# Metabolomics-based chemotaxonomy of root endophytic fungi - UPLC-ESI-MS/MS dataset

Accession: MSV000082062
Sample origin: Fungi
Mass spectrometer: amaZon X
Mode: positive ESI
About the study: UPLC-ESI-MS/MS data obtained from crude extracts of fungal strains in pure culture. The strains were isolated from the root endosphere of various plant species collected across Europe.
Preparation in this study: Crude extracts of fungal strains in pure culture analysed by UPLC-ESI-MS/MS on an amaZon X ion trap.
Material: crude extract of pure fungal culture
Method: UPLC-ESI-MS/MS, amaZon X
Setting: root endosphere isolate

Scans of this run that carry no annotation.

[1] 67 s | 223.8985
195.0690:999 178.9281:648 193.1467:530 187.0218:513 139.0461:466 188.8605:371 181.0567:350 204.9353:272 183.0222:240 192.0858:224 205.1296:158 119.0530:139 179.2212:135 165.1154:110

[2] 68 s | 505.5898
353.0519:999 304.0497:561 354.0444:294 302.0254:226 309.0186:225 266.0122:219 283.0403:201 240.1653:200 355.0696:183 322.9429:137 353.1669:131 197.0013:128 266.8578:128 267.1510:125

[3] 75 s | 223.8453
111.1185:999 173.0532:546 139.0842:515 206.8579:492 126.9286:405 162.9635:311 204.1155:273 212.8033:249 134.9267:157 163.1254:148 181.0822:140 178.9633:107 165.0474:63 176.1108:57

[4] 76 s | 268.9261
183.0113:999 225.0657:764 237.0130:247 251.0361:118 183.9944:113 181.1255:109 197.0195:87 223.0266:66 249.0150:54 136.0691:45

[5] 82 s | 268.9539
183.0250:999 225.0860:630 181.1148:130 249.0292:102 250.0712:98 224.0034:62 223.0822:59 251.0070:58 239.0904:52 236.9269:49 175.0916:43

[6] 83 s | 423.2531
221.0244:999 223.0638:951 225.0767:508 222.0700:144 224.0562:134 226.0338:43

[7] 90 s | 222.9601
205.1242:999 203.1109:944 166.8030:783 162.0219:687 185.1156:683 176.9905:671 133.9904:602 145.0847:335 147.1147:254 180.8656:230 149.0531:208 150.1781:200 110.9591:157 163.0533:121

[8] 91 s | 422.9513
221.0310:999 223.0543:731 225.0512:387 222.0462:98 224.0881:66

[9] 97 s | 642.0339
445.9358:999 366.9633:222 447.0331:209 364.0321:190 465.2576:189 465.0261:178 249.9327:177 464.2396:176 466.0750:173 381.0305:157 464.7256:152 466.6631:152 385.0023:146 470.2181:135

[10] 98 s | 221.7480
185.0686:999 143.9906:337 202.0532:306 179.0221:280 193.9085:270 192.0845:233 110.8969:212 150.9595:120 158.1158:120 204.8447:81 203.0842:71

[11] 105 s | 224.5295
180.9981:999 135.0659:859 207.0842:693 214.1125:586 215.0274:517 179.0219:347 151.0248:149 193.8657:141 139.1724:127 205.0802:47

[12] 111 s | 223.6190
204.0615:999 171.0082:796 125.1155:362 177.8325:310 213.0529:307 204.9935:299 196.1783:246 155.1709:245 181.8966:232 211.8972:159 178.1373:151

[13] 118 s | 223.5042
198.9591:999 195.0842:929 200.9866:859 178.1156:793 220.1044:792 178.9362:581 213.0215:574 121.0844:538 162.9281:537 191.9259:431 205.0974:294 165.1460:201 207.0205:194 179.9265:152

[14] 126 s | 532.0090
467.2068:999 469.1805:395 468.1748:285 326.0327:282 470.1736:55 324.0503:52

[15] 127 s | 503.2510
467.1669:999 297.0092:540 466.1927:242 468.1790:166 299.0056:133 298.0393:107 469.1904:50 465.2507:45

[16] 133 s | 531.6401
467.1962:999 469.1578:230 468.1770:216 326.0319:192 324.0386:51 470.1785:44

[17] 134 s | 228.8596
141.0251:999 181.0413:301 166.2094:171 153.0531:102 210.1464:90 155.9278:84 199.0521:71 141.9966:68 187.0692:65 139.1079:62 200.1465:52

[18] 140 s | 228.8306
141.0155:999 209.0781:105 180.9890:101 183.0447:95 191.1156:42

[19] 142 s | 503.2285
467.1697:999 296.9965:657 485.1345:282 468.1897:261 466.1668:197 335.0468:142 299.0220:141 486.0836:98 412.0842:75 298.0653:67 395.0083:65 484.1312:57 469.1507:54 337.0522:52

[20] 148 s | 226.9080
141.0065:999 138.9814:152 207.0238:100 176.9280:97 209.0342:90 179.0436:83 181.0529:48 189.0212:48 201.8652:41

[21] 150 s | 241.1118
154.9590:999 205.0176:759 223.0614:255 179.0073:62 221.0694:53

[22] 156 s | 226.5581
207.0913:999 137.0887:606 160.9697:482 140.9973:446 165.0120:428 155.0530:329 162.9279:313 209.0712:253 211.0536:211 109.0527:186 125.0844:180 205.8976:119 139.0459:117 189.9901:79

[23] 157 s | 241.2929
205.0415:999 155.0161:941 223.0222:244 221.0769:117 161.0865:56 179.1085:43 111.1295:43 181.1013:41

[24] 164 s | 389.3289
371.0530:999 193.0011:197 372.0291:106 176.9929:57 353.0872:49

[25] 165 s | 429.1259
225.1033:999 227.0778:398 226.0689:107 223.0551:106 411.0248:87

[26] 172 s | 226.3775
139.0102:999 206.9294:975 164.9649:728 140.9284:529 181.0136:356 223.7751:335 181.9589:326 179.8655:296 217.0532:276 207.0730:227 167.0221:215 165.8966:199 189.0530:180 136.9591:180

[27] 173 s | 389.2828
371.0513:999 192.9786:311 353.0135:178 370.0509:102 372.0461:70 179.0439:60 343.0357:56 369.1839:53 325.0828:44 192.0494:41

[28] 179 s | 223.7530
213.0221:999 144.9838:905 205.0570:518 191.0225:390 163.0841:370 162.0212:138 207.8026:136 149.0525:128 165.0216:118 147.0202:87

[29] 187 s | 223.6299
195.0872:999 161.1115:981 202.0220:906 177.9756:740 176.9901:732 205.0755:684 178.1198:638 209.0529:413 119.9904:405 195.9589:224 161.9891:143 187.2082:96 151.9541:82 164.0816:71

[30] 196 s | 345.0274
327.0760:999 280.9860:908 271.0244:696 253.0180:679 224.9908:498 325.0702:464 197.0610:420 326.0574:409 298.9781:384 289.0010:303 227.0081:213 238.9511:208 235.0102:205 300.1027:200

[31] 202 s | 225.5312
207.0675:999 208.0654:948 167.9906:759 182.8346:609 165.0107:511 187.9904:362 205.9371:345 165.1512:223 181.9278:179 176.9237:103 153.0483:87

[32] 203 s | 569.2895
375.1242:999 285.0669:270 376.1161:181 373.0678:110 374.0860:53 283.0743:43

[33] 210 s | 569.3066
375.0980:999 285.0820:245 376.1645:147 479.1134:105 551.1418:87 550.0964:70 552.1235:45 373.1071:41 367.0587:41

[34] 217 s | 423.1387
403.1223:999 339.1021:795 225.0222:580 405.1173:362 404.1270:330 377.1089:301 223.0316:266 379.1928:250 207.0284:175 221.0635:153 340.0582:147 363.1040:137 407.3130:119 272.0085:116

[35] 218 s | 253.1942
169.0051:999 167.0595:526 235.0805:113 235.9509:87 232.9779:75 203.0259:72 125.0149:64 225.0607:62 234.0009:61 207.0748:48 191.0668:45 233.1604:40

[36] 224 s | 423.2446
403.0455:999 404.1758:888 377.1121:864 405.0770:834 406.0403:679 379.1428:538 241.0153:526 287.9882:331 225.0802:311 378.0882:306 281.0980:274 381.1450:236 333.0472:234 193.0285:225

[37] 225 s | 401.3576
133.0831:999 313.1334:502 195.0807:418 188.9975:397 145.0773:391 177.0753:381 251.1256:380 357.1495:310 207.1043:271 383.1100:242 295.1040:206 215.0921:174 163.1120:128 339.0847:127

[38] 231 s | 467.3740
423.2176:999 449.2378:816 448.1524:721 318.0977:580 422.9642:559 334.1010:511 451.0223:485 450.1391:417 444.3592:406 409.1780:405 435.7520:382 270.9814:356 391.0640:354 272.0289:333

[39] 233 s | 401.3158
133.0596:999 251.0886:815 313.1389:684 195.0507:678 383.0578:657 145.0495:581 188.9866:572 357.0806:527 215.0908:501 295.1403:485 207.0944:466 177.0695:456 382.1145:390 170.9876:348

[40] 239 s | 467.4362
423.0716:999 431.0981:609 405.3012:577 379.1423:512 335.1798:444 448.0640:363 406.1356:325 251.9785:311 247.0536:253 272.0254:233 449.1008:225 253.0572:224 267.1813:215 421.8971:211

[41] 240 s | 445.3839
133.0906:999 401.1618:621 177.0870:544 251.0851:443 357.1976:438 145.1006:387 339.0914:293 189.0289:247 295.1454:239 427.1852:224 195.0552:220 215.0574:205 239.0862:201 221.0639:191

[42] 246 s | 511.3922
467.1413:999 492.1656:898 423.1984:639 405.1550:556 493.1536:546 379.1668:267 449.1489:203 287.0845:188 316.0239:184 296.8657:174 450.1902:173 376.9593:158 390.2405:157 315.1423:150

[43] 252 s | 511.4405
467.1891:999 394.9093:420 493.2289:412 449.0844:369 492.4133:324 493.9694:293 316.1341:249 423.1370:235 468.1104:198 407.0265:190 480.0257:180 380.9608:161 199.0845:160 296.0219:157

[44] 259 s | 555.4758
511.1757:999 537.2391:343 467.2158:264 512.1598:247 405.2283:241 495.0134:226 493.1794:212 468.2572:142 496.9603:137 491.2591:136 481.3660:98 539.1157:88 392.1770:76 494.1496:65

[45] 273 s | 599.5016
555.2683:999 287.0995:323 467.2341:288 580.1476:279 404.1216:227 580.9155:207 450.1471:204 534.1783:202 556.1215:193 405.1002:183 380.0219:174 554.1156:157 511.1669:151 504.0284:145

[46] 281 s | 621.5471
577.2523:999 515.2686:326 371.1769:300 283.1125:273 489.2227:268 188.9584:246 278.9280:242 214.9905:239 177.0310:236 259.0653:230 239.1342:220 575.9908:207 534.0950:195 383.1564:181

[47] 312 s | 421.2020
403.1542:999 241.0259:450 375.1532:404 239.0274:341 377.1083:270 402.0446:270 223.0734:247 402.2269:225 401.0942:196 404.1382:188 205.0446:187 291.0097:181 335.0970:173 221.0011:169

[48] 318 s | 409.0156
225.0627:999 193.0204:359 320.9797:247 323.1200:219 223.0616:162 339.1124:128 391.1198:119 256.9652:118 274.9877:106 337.0581:105 389.0797:98 226.0640:94 302.9675:92 284.9813:90

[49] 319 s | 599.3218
403.1052:999 580.1337:867 405.1392:668 581.1577:603 555.1835:595 582.1768:437 404.0603:413 401.0891:409 562.9480:399 579.1527:368 402.0719:336 399.1739:323 407.0962:282 567.1190:279

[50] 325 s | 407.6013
223.0382:999 337.1183:477 225.0837:438 389.1147:295 363.0682:292 339.1036:289 323.1094:265 321.1059:246 221.0080:231 377.1882:162 192.9989:157 227.0868:147 322.0850:130 224.0309:125

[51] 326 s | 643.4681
624.0785:999 449.0582:776 599.2928:713 333.1455:688 625.0847:639 625.9955:519 448.1249:475 371.0567:452 447.0936:422 611.0830:370 489.1719:346 600.1317:292 451.0508:287 613.2230:270

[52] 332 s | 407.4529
223.0301:999 193.0103:820 389.0982:717 225.0992:597 323.0808:566 325.0567:458 337.1011:359 299.0210:283 339.1189:266 283.1055:259 293.0704:258 343.0723:253 391.0870:229 307.0225:224

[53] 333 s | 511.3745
318.0257:999 492.1061:779 493.0874:769 494.1227:339 319.0354:297 495.1787:246 317.0751:238 467.1777:205 474.0224:181 462.2182:167 475.0468:157 335.0805:123 491.2460:113 482.0057:112

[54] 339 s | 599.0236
403.1104:999 440.1375:225 404.1303:212 579.1376:208 579.9677:181 405.0246:169 582.1106:147 555.1793:133 581.0383:128 397.0919:126 557.0962:99 384.9550:86 399.0591:82 563.0706:75

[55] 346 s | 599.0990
403.1087:999 405.1273:418 580.0869:372 401.1379:370 581.0897:300 404.0975:300 582.0665:274 579.1060:210 555.1412:179 406.1255:160 402.1129:154 399.0962:143 397.1359:140 384.9885:137

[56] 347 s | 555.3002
536.1899:999 537.1365:766 361.1177:756 511.2675:597 539.1899:597 538.1461:543 359.0992:494 362.0143:491 363.0798:391 371.0476:358 388.1573:323 353.0176:321 389.0535:313 467.0584:308

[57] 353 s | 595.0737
401.1049:999 577.2421:418 403.1422:350 399.1148:254 402.1029:151 578.2209:99 400.1251:64

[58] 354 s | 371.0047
177.0247:999 352.0725:798 353.0283:623 327.0704:468 307.0192:404 309.0611:326 281.0306:324 335.0729:305 174.0183:301 279.0298:297 223.0772:290 325.0543:278 289.0043:225 253.0628:219

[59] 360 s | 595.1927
401.1287:999 577.2316:445 402.1150:218 578.2206:145 403.1226:118 399.1045:47

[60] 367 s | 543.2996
324.9724:999 325.9722:192 499.0550:115 515.0288:78 278.9631:70 524.9836:58

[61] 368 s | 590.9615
397.0525:999 371.0811:995 399.0992:875 571.1356:773 571.9963:328 372.0214:290 398.0776:286 573.1273:237 553.0822:160 389.0295:124 572.1949:101 527.1882:98 395.0372:88 574.2322:87

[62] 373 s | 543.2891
324.9704:999 499.0322:147 326.0218:143 278.9835:83 515.0432:82 525.1289:76 527.1343:75 524.1940:46

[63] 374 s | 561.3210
543.0865:999 544.0589:502 365.1103:468 542.1429:432 324.9858:306 515.0837:244 516.1182:243 367.0181:230 519.0641:207 526.1372:191 345.0002:184 517.0818:182 544.2477:182 364.0240:180

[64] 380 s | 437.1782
419.1607:999 420.1658:335 401.2046:134 409.1959:101 351.1436:99 417.1564:88 365.0818:81 373.2621:79 375.2503:73 407.2098:73 377.1397:69 361.0866:66 418.2018:65 349.0198:62

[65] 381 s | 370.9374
177.0076:999 353.0402:969 307.0235:650 335.0756:608 351.1457:389 279.0058:328 251.0728:292 325.0462:285 309.1028:279 316.9915:246 293.0378:245 311.1738:241 326.0393:217 149.0908:202

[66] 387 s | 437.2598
419.1788:999 421.1941:685 420.1292:281 418.1964:257 417.1500:229 365.1041:168 353.1367:139 179.1029:129 349.0922:129 373.1767:128 400.9453:128 377.1333:122 347.1326:117 401.1237:116

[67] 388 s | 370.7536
177.0322:999 353.0673:975 351.0890:852 307.0217:738 299.1219:575 279.0317:500 326.9976:493 335.0406:401 293.0344:362 352.1561:351 297.0201:330 325.0613:316 281.0392:310 185.0898:289

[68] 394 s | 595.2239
401.1159:999 577.2173:733 403.1367:456 402.0991:211 578.1903:179 400.1257:141 399.1460:96 225.1127:52 551.0859:52 579.1758:48

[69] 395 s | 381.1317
361.1549:999 363.1631:958 362.1393:280 364.1670:237 345.1679:208 281.1291:177 343.1750:165 299.1460:165 321.2095:156 335.1939:102 293.1337:81 271.1163:79 253.1298:78 291.1552:71

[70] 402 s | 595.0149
401.1165:999 577.2270:384 399.1212:200 402.1208:199 403.1260:113 578.0829:55

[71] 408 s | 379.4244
361.1741:999 343.1285:186 360.1403:148 362.1468:134 325.1489:116 333.1974:95 319.1730:83 185.0834:75 227.0262:57 351.1703:55 209.0935:53 297.1932:53 215.0945:52 305.1661:48

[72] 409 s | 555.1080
359.1026:999 361.1038:803 535.1289:760 536.0899:570 539.1564:345 538.1345:291 537.1333:285 511.1786:273 309.1895:240 493.1771:207 369.1365:202 235.0670:191 437.0338:185 467.1848:161

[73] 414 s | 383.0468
363.1657:999 365.1572:897 347.1526:759 305.1431:522 345.1534:357 307.1126:352 364.1746:343 323.1846:252 297.1472:230 348.1102:226 321.1147:207 366.1350:202 319.2070:192 277.1259:192

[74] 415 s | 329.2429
311.1385:999 309.1699:615 293.1143:434 291.1386:210 310.2160:152 273.1194:146 189.1436:141 187.1338:131 147.0969:89 145.0807:87 251.0974:87 283.2027:81 247.1327:77 255.0976:77

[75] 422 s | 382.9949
363.1472:999 365.1891:417 345.1188:268 364.1831:253 321.1419:187 299.0869:153 337.1742:126 347.1875:125 323.0726:113 335.1990:97 297.1438:97 253.1122:85 307.1153:79 366.1435:76

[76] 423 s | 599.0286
193.0156:999 403.1302:311 581.2327:143 579.1542:114 404.0925:111 193.9908:106 580.2454:87 563.2283:45 579.3629:42

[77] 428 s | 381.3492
363.1982:999 281.0875:688 299.1058:671 361.1800:471 364.1573:418 253.1045:410 345.1918:347 271.0892:275 335.2232:243 300.1135:191 211.0730:190 362.2214:185 295.1446:158 307.1840:152

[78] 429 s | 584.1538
327.0139:999 328.0089:179 567.2214:144 281.0511:130 253.0921:127 225.0650:115 326.0826:99 299.0755:97 239.0294:96 235.0541:96 343.1035:95 566.1594:83 549.2407:83 565.2056:82

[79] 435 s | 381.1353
361.1608:999 362.1827:256 363.1893:173 343.1458:100 295.1693:68 281.1340:62 345.2117:56 299.1721:48 317.2065:43 253.1287:41

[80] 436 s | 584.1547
327.0309:999 564.9979:629 567.1638:525 564.2475:419 253.0810:334 551.0855:328 389.0820:320 549.3204:303 565.2457:289 566.0839:277 281.0815:261 225.0230:261 328.0997:228 343.0534:222

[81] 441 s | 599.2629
581.2883:999 582.2979:379 291.1740:308 427.3325:211 563.3146:196 579.2594:122 580.2605:114 599.2633:107 545.3223:102 292.1488:94 429.3755:93 471.2798:92 428.3160:82 527.3746:78

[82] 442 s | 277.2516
149.1143:999 135.1271:774 241.1787:437 259.1394:405 163.1511:377 121.1590:339 235.1653:218 107.0773:190 187.1510:154 185.1089:152 145.0229:138 258.1234:132 181.1435:128 161.0851:126

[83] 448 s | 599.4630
581.3197:999 582.3264:411 427.2997:239 291.1655:225 563.3234:170 429.2830:137 545.3163:131 527.3214:99 292.2163:71 445.2832:66 580.2155:58 471.2152:56 489.2112:49 546.1846:47

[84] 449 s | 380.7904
361.1542:999 363.1993:931 299.1130:366 345.1615:321 362.1797:295 253.1254:233 343.2173:216 335.2089:198 281.1644:184 211.1166:171 325.1820:158 333.1509:138 319.1826:133 303.1230:133

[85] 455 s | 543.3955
245.0049:999 298.9880:741 515.0029:360 202.9768:261 296.9999:235 525.0131:187 175.0240:164 246.0413:126 516.0521:117 299.9897:99 525.9937:62 527.1557:55 324.9565:44

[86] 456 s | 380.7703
363.1880:999 345.1864:618 361.1574:560 279.1347:308 317.1929:212 321.1608:210 335.2137:202 299.0930:168 277.1633:149 343.1592:146 362.2070:145 253.1547:145 281.1313:137 364.1677:131

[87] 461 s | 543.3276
244.9693:999 299.0061:845 525.1845:374 515.0160:304 347.1328:261 202.9598:256 296.9880:228 300.0266:201 516.0428:187 524.2258:169 175.0055:119 527.2583:109 496.9783:104 349.0941:86

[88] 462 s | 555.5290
527.0165:999 528.0009:366 437.0497:198 483.0477:165 451.0559:141 469.0093:127 361.1734:122 510.9963:90 513.0067:81 537.1998:77 512.1084:54 438.0287:54 536.3011:54 539.1552:53

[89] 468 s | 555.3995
361.1440:999 362.1214:209 527.0286:127 527.9609:55 333.2275:45 439.1004:43

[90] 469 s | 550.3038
533.2089:999 327.0137:936 347.0984:213 534.1528:149 365.1429:140 532.2024:134 281.0860:126 371.0817:120 328.0501:117 421.2004:113 225.0714:103 535.2488:100 343.0251:97 531.1669:93

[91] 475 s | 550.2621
533.2123:999 534.2170:297 347.1655:173 531.1548:157 327.0220:145 461.2250:108 505.3096:105 532.2433:78 463.1234:58 329.1833:56 371.0095:49 363.1322:45 421.2112:44
